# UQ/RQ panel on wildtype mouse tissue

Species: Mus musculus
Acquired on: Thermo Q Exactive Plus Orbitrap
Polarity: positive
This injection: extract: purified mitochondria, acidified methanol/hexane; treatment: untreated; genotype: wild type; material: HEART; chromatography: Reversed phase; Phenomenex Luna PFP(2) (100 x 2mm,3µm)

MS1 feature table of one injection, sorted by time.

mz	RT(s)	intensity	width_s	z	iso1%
639.603	489	1.7e4	2	-	-
686.410	490	3.8e4	2	-	-
874.794	490	1.8e4	1	-	-
643.519	490	1.6e4	3	-	-
701.402	490	3.6e4	6	-	-
886.715	490	1.7e4	3	-	-
601.471	490	1.9e4	4	-	-
704.522	491	2.0e4	3	-	-
701.412	491	1.9e4	2	-	-
690.524	491	1.7e4	3	-	-
869.713	491	2.7e4	2	-	-
952.783	492	1.7e4	2	-	-
777.585	492	1.6e4	14	-	-
731.491	492	1.7e4	8	-	-
874.789	492	1.7e4	8	-	-
913.713	492	2.2e4	2	-	-
935.831	492	2.0e4	2	1	83
792.572	492	2.0e4	4	-	-
880.605	492	1.8e4	6	1	52
872.730	492	1.8e4	2	-	-
733.560	492	1.6e4	2	-	-
794.612	492	1.6e4	2	-	-
774.586	493	1.8e4	7	-	-
700.557	493	1.8e4	5	1	58
726.452	493	1.6e4	2	-	-
788.613	493	2.7e4	71	-	-
689.530	493	2.0e4	12	-	-
750.525	493	2.2e4	36	-	-
869.702	493	2.9e4	2	-	-
814.640	493	2.0e4	2	-	-
811.553	493	1.6e4	2	-	-
920.706	494	2.5e4	40	-	-
867.695	494	1.8e4	1	-	-
952.782	494	2.9e4	2	-	-
751.526	494	1.8e4	6	-	-
682.485	494	2.1e4	7	-	-
907.623	494	1.6e4	2	-	-
895.717	495	6.2e4	12	-	-
922.734	495	2.8e4	16	-	-
911.709	495	2.7e4	3	-	-
